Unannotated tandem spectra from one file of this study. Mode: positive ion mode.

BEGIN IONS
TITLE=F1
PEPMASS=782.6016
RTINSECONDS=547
184.0728 999
146.9813 745
599.4992 707
723.4923 587
86.0962 316
577.5165 195
86.9521 33
760.5870 28
85.1008 24
381.7733 23
86.9470 22
486.5047 22
354.9430 21
END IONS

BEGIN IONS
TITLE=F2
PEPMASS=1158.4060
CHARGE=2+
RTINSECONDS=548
184.0728 999
760.5815 421
761.5834 416
1522.1711 290
1521.1500 234
762.5886 145
185.0758 89
1520.1361 66
1523.1616 61
1453.3673 27
761.7108 26
869.8130 26
593.9176 23
END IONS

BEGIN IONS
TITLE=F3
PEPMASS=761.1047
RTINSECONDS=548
184.0729 999
185.0764 98
END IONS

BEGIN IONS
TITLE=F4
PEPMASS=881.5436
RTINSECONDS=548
783.5639 999
724.4832 492
146.9815 362
541.1943 297
569.8188 285
643.8559 252
739.9620 249
231.0526 244
137.8500 240
564.1743 232
705.8188 231
92.9223 211
112.0508 210
149.0296 188
END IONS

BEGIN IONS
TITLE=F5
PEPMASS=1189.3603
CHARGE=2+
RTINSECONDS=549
184.0728 999
760.5808 423
1521.1803 330
761.5920 261
1520.1570 71
1689.5787 65
1949.5712 64
551.1048 64
1159.6282 61
675.1601 55
338.7962 44
307.1748 43
300.4926 40
260.3719 39
189.9145 35
252.5250 35
223.8671 35
END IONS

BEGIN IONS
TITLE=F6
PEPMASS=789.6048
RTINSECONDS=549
184.0728 999
185.0765 336
186.0775 253
789.6030 89
86.0961 21
END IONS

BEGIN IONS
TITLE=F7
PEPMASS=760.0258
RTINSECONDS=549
184.0729 999
END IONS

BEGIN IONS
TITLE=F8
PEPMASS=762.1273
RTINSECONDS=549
184.0728 999
185.0764 241
186.0771 85
END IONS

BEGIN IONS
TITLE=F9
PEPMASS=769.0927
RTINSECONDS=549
184.0728 999
760.5833 107
761.5892 32
185.0763 29
END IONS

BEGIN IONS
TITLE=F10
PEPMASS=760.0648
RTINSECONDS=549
184.0726 999
END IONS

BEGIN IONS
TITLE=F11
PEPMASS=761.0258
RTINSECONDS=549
184.0728 999
185.0765 68
END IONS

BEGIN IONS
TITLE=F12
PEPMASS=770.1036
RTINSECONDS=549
184.0728 999
185.0763 98
761.5858 52
762.5912 34
760.5908 27
186.0774 23
END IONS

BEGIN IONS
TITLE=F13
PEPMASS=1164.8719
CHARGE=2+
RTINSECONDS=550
184.0729 999
782.5715 437
783.5749 370
786.6019 282
760.5897 264
809.5777 196
723.4989 159
558.7969 151
185.0766 148
338.7093 124
193.4991 98
END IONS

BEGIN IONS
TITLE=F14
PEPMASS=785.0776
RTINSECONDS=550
184.0728 999
146.9814 195
86.0962 78
185.0768 77
783.5645 43
599.4989 38
600.4924 35
231.9124 34
750.5024 31
585.0048 30
756.4796 30
723.5035 30
651.1012 29
285.8743 28
467.4141 27
107.9455 25
76.1047 24
END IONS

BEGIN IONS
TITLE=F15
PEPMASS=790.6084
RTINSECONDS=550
605.5486 999
184.0730 47
265.2518 39
352.2829 31
95.0852 28
267.2674 24
97.1010 24
186.0773 23
185.0764 23
83.0853 22
81.0696 22
339.2885 22
71.0854 21
109.1009 21
341.3041 21
END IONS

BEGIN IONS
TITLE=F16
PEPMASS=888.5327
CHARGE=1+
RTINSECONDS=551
605.5482 999
280.1974 58
141.0719 56
96.9516 48
72.0293 48
102.0797 44
END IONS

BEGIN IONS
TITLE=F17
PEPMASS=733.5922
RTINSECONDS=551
184.0728 999
185.0766 184
733.5848 61
447.7743 22
536.8048 22
86.0962 21
191.1664 21
END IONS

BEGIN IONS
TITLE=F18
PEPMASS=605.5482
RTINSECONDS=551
605.5511 999
579.4884 543
289.2988 512
244.9005 432
193.9205 401
END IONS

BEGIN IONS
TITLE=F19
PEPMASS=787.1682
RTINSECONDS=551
184.0728 999
185.0763 108
END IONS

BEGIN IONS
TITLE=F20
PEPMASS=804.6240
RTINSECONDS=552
184.0728 999
760.5787 180
735.7278 64
622.0944 62
539.7538 62
END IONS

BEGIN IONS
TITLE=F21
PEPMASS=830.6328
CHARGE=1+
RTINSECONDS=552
184.0727 999
786.5882 109
336.2649 68
263.1713 67
391.2753 64
184.1407 58
177.1734 57
188.7944 56
END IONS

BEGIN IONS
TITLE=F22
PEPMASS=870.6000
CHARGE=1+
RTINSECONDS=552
593.5490 999
432.3235 82
417.5125 74
109.0930 56
75.0899 54
83.9523 48
69.9772 41
END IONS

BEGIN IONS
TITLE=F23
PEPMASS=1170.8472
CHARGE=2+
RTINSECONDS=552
184.0729 999
605.5464 604
760.5875 415
761.5857 307
606.5551 253
1270.0057 127
787.6065 121
1547.1691 114
690.4089 92
419.3202 81
387.1162 68
243.6953 63
279.3527 62
193.5473 57
189.0330 50
END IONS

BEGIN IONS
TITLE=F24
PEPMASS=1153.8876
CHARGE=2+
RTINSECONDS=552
184.0728 999
760.5836 300
1547.1815 192
1837.2351 188
2166.3608 177
761.5801 153
984.1328 149
1348.3427 143
572.8668 137
244.5914 109
237.6383 99
270.2939 98
261.7004 95
229.7854 93
292.0037 92
247.7231 89
189.8118 83
END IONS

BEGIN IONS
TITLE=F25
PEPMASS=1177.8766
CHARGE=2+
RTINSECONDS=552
184.0725 999
1384.1274 453
808.5795 438
762.1385 370
291.9351 294
273.2433 269
212.6069 224
234.1581 217
END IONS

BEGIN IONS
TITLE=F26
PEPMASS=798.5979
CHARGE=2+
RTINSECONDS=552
184.0728 999
798.5979 221
809.5867 128
810.5898 87
787.6089 81
808.5828 66
786.6055 53
750.5124 50
185.0759 43
626.5159 41
604.5438 40
1166.5565 36
625.5175 32
751.5104 32
146.9810 29
196.0721 21
191.2751 21
END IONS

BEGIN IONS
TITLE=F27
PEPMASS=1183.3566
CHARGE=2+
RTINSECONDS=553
184.0729 999
605.5495 592
786.5931 363
606.5538 333
787.5995 256
1573.1411 79
761.5726 73
1301.7523 72
1199.4858 69
1825.0571 66
760.5942 65
1232.4969 62
1154.7339 61
185.0760 53
529.0309 48
367.4824 46
253.0853 45
246.3284 43
186.6160 39
END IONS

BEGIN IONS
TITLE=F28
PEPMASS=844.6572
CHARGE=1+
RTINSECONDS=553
184.0729 999
786.5944 219
337.0216 129
138.0811 114
402.2611 114
232.9802 110
187.0766 103
115.9161 103
272.2863 100
121.8438 97
END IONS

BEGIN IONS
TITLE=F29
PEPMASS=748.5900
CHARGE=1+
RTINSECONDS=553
184.0728 999
748.5798 64
END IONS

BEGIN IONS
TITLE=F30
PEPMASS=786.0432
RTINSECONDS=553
184.0728 999
END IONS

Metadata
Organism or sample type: Homo sapiens
Acquired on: Thermo Q Exactive Orbitrap
Preparation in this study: Monophasic extraction of cell plates with butanol-methanol 1:1; reversed-phase Acquity CSH C18 (100 x 2.1 mm, 1.7 um) on Q Exactive Orbitrap, positive mode.
Material: prostate cancer cells
Genotype: THEM6 overexpression
Extract: butanol-methanol 1:1
Strain: CWR22res
Sample: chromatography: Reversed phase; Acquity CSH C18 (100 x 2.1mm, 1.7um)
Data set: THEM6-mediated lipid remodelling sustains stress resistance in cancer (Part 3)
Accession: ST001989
